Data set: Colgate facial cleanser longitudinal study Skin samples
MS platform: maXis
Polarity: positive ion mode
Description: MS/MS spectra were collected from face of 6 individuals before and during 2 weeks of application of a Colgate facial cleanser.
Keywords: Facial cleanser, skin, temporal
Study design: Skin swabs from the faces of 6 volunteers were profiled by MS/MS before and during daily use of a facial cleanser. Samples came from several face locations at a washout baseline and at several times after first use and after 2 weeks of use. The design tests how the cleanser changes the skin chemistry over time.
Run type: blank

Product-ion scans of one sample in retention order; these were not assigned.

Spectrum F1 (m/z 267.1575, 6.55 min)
173.1186:666 177.0051:571 195.0227:793 209.1913:618 226.9645:793 241.1187:999 243.0672:809 265.2629:713

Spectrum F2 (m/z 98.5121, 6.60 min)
98.0680:236 98.5104:999

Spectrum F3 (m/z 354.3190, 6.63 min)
99.0641:406 111.0610:363 123.1157:400 222.0572:733 230.1400:478 247.0789:436 313.3109:757 331.3040:472 332.3109:357 354.3156:999

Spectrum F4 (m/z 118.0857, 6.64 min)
97.9944:199 118.0864:999

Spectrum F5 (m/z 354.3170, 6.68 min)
167.0384:171 209.1167:193 226.1136:190 242.2787:155 281.2299:161 299.2572:155 313.2818:206 331.3052:999 332.3013:313 354.3185:793

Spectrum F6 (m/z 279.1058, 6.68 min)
81.0326:71 99.0052:136 107.0663:83 149.0232:103 173.0415:999 174.0397:56 202.9898:50 249.0652:104 261.2378:53 277.2182:51

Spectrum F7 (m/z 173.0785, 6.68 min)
99.0054:186 112.9919:149 120.0250:136 130.9680:175 156.0000:178 156.1417:191 173.0753:999

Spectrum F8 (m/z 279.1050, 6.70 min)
81.0299:146 99.0071:341 130.0122:101 155.1065:154 173.0439:999 219.1506:135 238.1081:118 261.2415:204 277.2177:129 279.1032:418

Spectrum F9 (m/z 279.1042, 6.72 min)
93.0675:89 99.0053:96 127.0793:104 142.9635:105 149.0223:88 173.0415:999 213.9256:100 223.0984:94 263.1569:96 279.1028:521

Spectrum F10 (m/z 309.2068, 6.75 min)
181.1183:88 211.1637:155 227.1223:152 249.1051:108 261.0190:133 265.2604:128 267.0384:118 307.1081:162 307.2216:255 309.2067:999

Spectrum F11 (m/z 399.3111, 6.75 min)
149.1302:134 161.1373:128 199.1565:202 229.2151:160 299.0902:112 299.1702:118 305.2896:140 339.2434:112 381.2534:126 399.3061:999

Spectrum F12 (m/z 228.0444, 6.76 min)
93.0682:140 109.1036:134 193.1180:119 211.0084:26 228.0472:999

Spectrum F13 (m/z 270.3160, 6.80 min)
117.0705:123 137.1301:128 228.0460:73 229.2186:72 230.0341:85 248.8832:73 251.2373:100 253.0821:133 253.2193:146 270.3186:999

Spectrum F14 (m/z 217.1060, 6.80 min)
173.1193:150 198.0270:160 199.1004:134 200.9525:113 217.1090:999

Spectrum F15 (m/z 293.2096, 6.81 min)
91.0534:833 111.0780:398 116.9586:516 127.1109:376 151.1111:961 195.0974:360 235.1378:392 245.9042:349 248.0196:355 275.2053:999

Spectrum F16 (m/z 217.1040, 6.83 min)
141.0510:98 164.1087:117 167.9519:136 192.9856:75 194.9590:192 217.1049:999

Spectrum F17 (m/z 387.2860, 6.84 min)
167.1073:57 173.0760:68 183.0656:60 191.1084:66 278.0653:57 323.1447:55 369.2796:104 385.1595:53 385.2968:95 387.2877:999

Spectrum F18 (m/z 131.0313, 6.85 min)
103.9539:53 113.9612:64 121.9671:999 123.9661:51 131.0336:624

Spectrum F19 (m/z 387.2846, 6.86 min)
135.0831:533 151.9812:389 205.0669:491 255.1111:676 259.0427:389 267.1594:383 279.1806:718 316.2009:461 326.1943:401 369.2805:999

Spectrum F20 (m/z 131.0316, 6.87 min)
113.9673:66 121.9652:999 131.0294:586

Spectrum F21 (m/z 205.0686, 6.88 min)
81.0310:56 99.0050:684 111.9832:58 146.9920:58 157.0486:142 165.0008:69 175.0248:451 176.0270:56 186.9543:67 205.0712:999

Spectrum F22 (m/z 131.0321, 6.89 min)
86.0963:121 90.9450:104 111.9685:102 113.9642:200 113.9882:119 121.9660:999 122.0226:92 131.0309:292

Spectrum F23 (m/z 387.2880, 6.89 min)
147.0626:83 228.0376:98 295.0637:92 303.1459:100 320.9348:115 327.2057:100 330.2424:102 349.3066:86 351.0134:115 387.2863:999

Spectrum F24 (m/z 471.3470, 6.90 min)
94.9525:241 105.0690:180 198.0856:178 213.1227:196 238.1259:250 329.2066:271 335.2142:217 361.9822:205 428.1959:193 471.3515:999

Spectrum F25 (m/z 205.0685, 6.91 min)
81.0321:137 99.0052:999 100.0128:117 101.0539:69 144.0954:63 155.9939:65 157.0448:117 157.9932:84 175.0210:618 205.0709:545

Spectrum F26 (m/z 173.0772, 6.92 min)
131.0323:182 131.9249:94 149.9409:229 149.9611:135 173.0800:999

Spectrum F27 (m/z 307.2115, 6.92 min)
112.9810:183 113.1337:213 137.0076:153 171.0113:307 171.1639:284 222.1054:165 223.1197:225 225.0201:191 225.1219:240 307.2141:999

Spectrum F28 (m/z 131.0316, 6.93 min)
89.9380:87 103.9515:129 113.9603:364 121.9661:999 126.9728:149 131.0315:647

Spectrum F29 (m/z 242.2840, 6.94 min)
111.1116:770 129.0886:870 130.0083:999 133.0338:728 159.9660:956 178.9992:770 184.2153:585 185.1555:742 187.1145:671 237.9685:599

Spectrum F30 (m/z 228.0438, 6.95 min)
95.0881:346 117.0934:236 141.9796:287 165.0067:240 171.0687:232 176.9805:223 204.9675:177 209.1446:308 228.0448:999

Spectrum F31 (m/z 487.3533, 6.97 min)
122.1066:79 261.1846:74 278.2251:78 295.2220:145 297.2189:71 313.2307:104 326.6815:74 467.3283:70 469.3448:102 487.3539:999

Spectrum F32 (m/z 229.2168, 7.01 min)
97.9921:639 101.0600:639 103.0746:819 159.1404:550 159.9470:999 160.1354:649 164.1493:410 207.9646:310 212.1046:649

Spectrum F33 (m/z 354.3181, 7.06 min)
95.0857:173 101.0634:243 199.0223:182 245.0123:279 285.1801:194 286.1754:252 295.2889:203 331.3022:999 332.3069:182 354.3227:902

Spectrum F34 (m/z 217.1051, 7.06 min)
132.9794:133 133.0188:252 133.9770:260 177.0002:42 217.1041:999

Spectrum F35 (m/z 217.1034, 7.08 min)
175.9494:82 192.9680:92 199.0988:142 217.1045:999

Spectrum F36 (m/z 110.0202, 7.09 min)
87.0061:999 98.9485:630

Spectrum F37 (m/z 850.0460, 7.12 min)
291.1898:94 452.9284:116 531.2524:128 591.2695:94 675.9634:99 807.9996:999 809.0101:162 846.5446:102 847.5803:102 850.0363:206

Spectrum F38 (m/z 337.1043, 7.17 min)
97.1003:86 154.0428:89 169.0847:71 175.1240:86 219.0340:63 329.1521:65 331.2170:67 335.1796:75 335.2214:104 337.1081:999

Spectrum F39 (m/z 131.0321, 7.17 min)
86.0932:69 103.9542:60 108.9584:56 113.9569:66 121.9670:999 131.0314:112

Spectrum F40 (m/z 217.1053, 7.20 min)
163.0810:157 174.9573:152 199.1022:203 215.0153:103 217.1040:999

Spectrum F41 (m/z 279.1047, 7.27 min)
75.0464:217 83.0875:214 99.0060:394 107.0659:148 173.0411:999 174.0412:165 179.9767:156 191.0535:156 263.1931:177 279.1083:570

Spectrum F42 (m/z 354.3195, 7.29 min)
95.0159:330 123.0822:165 125.0164:140 133.0865:178 227.0343:145 230.1405:140 330.2802:132 331.2957:318 337.2452:122 354.3172:999

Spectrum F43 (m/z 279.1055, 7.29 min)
149.0189:230 157.0514:153 173.0467:999 175.0410:178 233.1388:245 241.1919:294 243.2084:175 275.0827:202 277.2182:199 279.1096:640

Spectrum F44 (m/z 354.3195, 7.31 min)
77.0072:183 109.1020:138 117.0760:138 179.1467:183 252.1351:165 265.1017:149 331.3007:999 332.3067:338 349.3143:225 354.3167:537

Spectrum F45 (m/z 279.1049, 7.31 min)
107.0720:258 108.0874:98 149.0263:283 173.0419:999 179.0885:47 239.1246:79 262.2567:231 277.1300:194 277.2163:96 279.1013:635

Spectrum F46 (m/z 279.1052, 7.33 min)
91.0541:124 97.0993:158 98.9749:111 99.0042:158 173.0412:999 219.2141:120 225.1665:129 226.0332:211 233.0611:169 260.1057:122

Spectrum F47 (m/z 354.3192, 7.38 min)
124.0930:158 195.0645:136 222.0556:161 229.0718:128 247.0790:249 251.2072:187 331.2980:620 332.3053:530 338.2012:172 354.3190:999

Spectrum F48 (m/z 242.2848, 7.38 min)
242.2853:999

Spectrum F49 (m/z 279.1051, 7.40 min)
99.0059:149 107.0694:158 161.0934:147 165.1245:133 171.1219:138 173.0436:999 174.0493:193 183.1735:133 211.1370:149 249.0577:152

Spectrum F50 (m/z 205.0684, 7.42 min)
82.0342:92 99.0067:824 99.0792:80 117.0140:233 140.0334:121 158.0472:89 175.0218:999 176.0323:317 189.0499:104 205.0675:373

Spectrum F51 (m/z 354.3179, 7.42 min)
155.0767:245 179.1866:396 189.1351:199 207.1016:162 222.0589:293 287.1136:194 329.1991:276 331.3089:706 352.3216:256 354.3170:999

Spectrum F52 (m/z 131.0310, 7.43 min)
103.9537:83 121.9658:999 131.0284:357

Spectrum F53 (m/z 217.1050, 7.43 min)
163.9818:123 174.9501:120 199.1254:136 217.1041:999

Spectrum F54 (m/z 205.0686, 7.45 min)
81.0374:151 99.0058:999 100.9762:236 112.0774:130 117.0156:117 140.0318:220 175.0202:538 181.0224:188 199.9494:98 205.0663:223

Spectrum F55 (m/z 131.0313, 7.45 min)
111.9670:85 113.9641:154 121.9657:999 131.0286:101

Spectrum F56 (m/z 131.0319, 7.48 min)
103.9436:86 103.9604:38 113.9598:60 121.9655:999

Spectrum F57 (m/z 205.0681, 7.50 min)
95.0845:165 99.0053:999 99.1353:62 100.0045:90 157.0447:162 163.1344:126 165.0051:113 175.0206:602 176.9912:198 205.0674:335

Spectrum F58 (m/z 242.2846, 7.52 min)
160.9837:999 169.0837:832 207.1022:866 207.1405:966 225.1175:566 226.1852:749

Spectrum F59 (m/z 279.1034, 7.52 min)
80.9445:108 107.0748:112 116.0769:114 133.0995:142 172.0963:108 173.0427:999 174.0419:125 233.1279:140 245.2235:123 249.0522:123

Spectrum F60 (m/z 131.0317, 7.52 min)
89.9056:52 90.9037:65 121.9663:999

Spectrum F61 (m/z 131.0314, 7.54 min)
103.9552:57 108.9613:60 121.9651:999 123.9696:62 131.0300:40

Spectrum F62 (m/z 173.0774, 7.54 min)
90.9022:85 149.9473:119 156.0361:112 167.9565:44 173.0783:999

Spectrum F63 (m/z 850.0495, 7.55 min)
122.0570:155 359.9506:212 507.2958:146 563.9702:163 807.9998:999 808.0781:140 809.0088:188 847.4977:153 848.0063:196 850.0487:606

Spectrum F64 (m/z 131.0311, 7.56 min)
86.1000:164 90.9030:113 103.9547:85 113.9623:173 121.9662:999 125.9636:109 131.0315:148

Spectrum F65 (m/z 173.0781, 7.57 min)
75.0442:258 128.9850:229 173.0776:999

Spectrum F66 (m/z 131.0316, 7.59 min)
89.9102:119 103.9571:269 118.9473:90 121.9662:999 131.0309:363

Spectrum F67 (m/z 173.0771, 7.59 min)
131.9309:100 149.9479:78 173.0782:999

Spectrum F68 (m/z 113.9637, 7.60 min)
91.0036:546 113.9637:999

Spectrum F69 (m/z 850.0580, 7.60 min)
202.1736:97 207.0644:103 542.3545:121 583.9831:129 675.9833:207 807.9950:999 808.9907:132 847.4866:108 847.5258:136 850.0571:294

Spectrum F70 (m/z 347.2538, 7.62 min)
161.1001:117 183.1152:117 188.0013:154 219.0580:129 255.2067:133 326.2684:168 329.0553:119 331.2162:209 345.1856:154 347.2498:999

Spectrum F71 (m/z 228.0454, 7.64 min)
117.9369:170 149.0547:81 149.0947:106 151.0261:105 161.1072:88 183.1675:108 184.0359:135 188.9586:67 210.1518:83 228.0441:999

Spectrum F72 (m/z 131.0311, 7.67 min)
103.9548:117 121.9676:999

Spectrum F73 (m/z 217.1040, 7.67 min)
95.0844:205 99.0037:218 133.9306:262 158.8370:37 207.0376:147 215.1257:191 217.1079:999

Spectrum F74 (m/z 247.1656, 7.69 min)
124.0863:999 165.1151:237 177.9920:143 191.1223:157 195.1290:196 206.0419:121 216.0751:160 225.0742:121 229.1427:126 247.1637:537

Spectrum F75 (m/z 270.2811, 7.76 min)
142.9762:172 200.0247:175 203.0939:319 206.1199:189 209.0928:147 229.1965:200 231.0163:260 235.2127:151 239.2638:200 270.2842:999

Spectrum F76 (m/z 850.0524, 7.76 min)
241.1367:128 299.9181:165 301.1154:115 421.3000:131 543.9609:132 675.9775:268 808.0006:999 808.9904:282 847.5411:175 847.5850:150

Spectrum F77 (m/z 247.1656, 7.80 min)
124.0834:999 160.0372:121 165.1130:347 173.1322:139 176.1265:169 205.0173:189 212.1438:105 224.1479:182 237.1572:116 247.1638:593

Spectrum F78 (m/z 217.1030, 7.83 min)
105.0333:138 169.9951:138 173.0621:55 174.9532:151 174.9982:146 180.1422:125 192.9988:94 217.1069:999

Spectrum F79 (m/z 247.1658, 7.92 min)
99.0042:136 124.0874:999 125.0911:317 148.0751:107 165.1142:272 177.9872:155 206.0748:153 211.1306:145 212.1431:222 229.1187:122

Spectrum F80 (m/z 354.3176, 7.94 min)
96.0198:140 118.0731:130 123.0776:135 141.1619:158 247.0884:151 313.2907:380 314.2989:245 331.3004:999 332.3006:178 354.3186:905

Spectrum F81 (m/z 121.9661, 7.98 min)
82.0276:27 101.0631:19 103.9539:131 113.9653:16 121.9660:999

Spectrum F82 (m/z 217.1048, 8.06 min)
172.0634:36 174.1524:76 175.1442:72 217.1045:999

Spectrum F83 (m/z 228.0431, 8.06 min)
89.0629:826 145.0999:592 185.9854:617 186.9461:617 211.1188:999 219.1367:876

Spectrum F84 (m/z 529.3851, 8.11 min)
109.0278:318 196.9512:267 201.1604:278 225.1572:304 288.2455:267 405.2468:344 439.3244:285 452.3705:267 527.3912:274 529.3805:999

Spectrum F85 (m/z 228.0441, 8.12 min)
105.0311:188 121.0964:138 133.1028:202 164.0104:96 173.0850:99 176.1506:120 209.1521:234 216.9621:177 219.9769:181 228.0442:999

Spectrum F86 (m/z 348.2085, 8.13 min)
149.1029:799 205.0719:718 231.0536:999 233.9328:563 249.0685:672 255.1211:472 276.1711:472 281.1372:627 283.2362:509 346.1893:582

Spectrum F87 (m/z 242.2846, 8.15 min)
156.9488:420 174.8989:550 207.1666:898 217.0779:840 218.0111:767 219.9895:956 240.2298:999

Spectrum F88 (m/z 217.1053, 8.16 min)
123.0220:117 178.0515:81 192.9900:129 201.1634:154 211.9845:104 217.1029:999

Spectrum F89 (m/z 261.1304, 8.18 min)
143.9772:999 192.0161:727 199.1414:727

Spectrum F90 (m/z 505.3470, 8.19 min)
125.0985:39 209.1468:50 279.1103:40 313.2780:56 343.2872:45 367.1038:40 375.3304:40 489.3984:47 503.2837:57 505.3459:999

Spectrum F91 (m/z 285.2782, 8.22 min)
88.0781:136 93.0706:195 95.0844:142 96.0887:138 189.0687:147 225.0191:145 243.0909:101 267.1612:128 267.2843:151 285.2815:999

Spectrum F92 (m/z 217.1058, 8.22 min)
173.0854:106 174.0806:208 177.9459:86 185.0460:205 192.9920:97 211.9896:148 217.1041:999

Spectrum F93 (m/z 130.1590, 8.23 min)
88.9042:135 107.6202:55 121.9662:999 130.1591:344

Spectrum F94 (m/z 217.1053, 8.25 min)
131.9741:78 142.0542:103 190.9990:99 212.0542:44 217.1083:999

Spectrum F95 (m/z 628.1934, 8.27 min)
165.0497:239 223.0631:442 285.0082:212 299.0610:365 355.0702:286 356.0689:328 371.1008:999 372.1010:475 373.0995:493 445.1201:358

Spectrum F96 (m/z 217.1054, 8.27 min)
143.1538:145 178.0977:170 193.0065:165 215.0208:195 217.1046:999

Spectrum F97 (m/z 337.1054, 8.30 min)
85.1014:178 161.0579:165 243.1739:160 268.2659:158 274.2527:174 295.1212:156 298.3212:249 319.2805:156 331.2294:205 337.1080:999

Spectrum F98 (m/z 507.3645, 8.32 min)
95.0512:64 153.1300:75 207.1008:73 235.1356:96 249.1578:64 285.0842:67 411.3676:75 470.3835:64 505.3245:85 507.3685:999

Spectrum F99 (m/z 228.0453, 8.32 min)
115.0048:72 165.0081:84 194.9148:79 209.1512:55 209.2003:101 228.0444:999

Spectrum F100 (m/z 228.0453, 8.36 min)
140.0397:106 147.1168:106 169.0438:100 193.1677:109 201.0996:54 228.0419:999
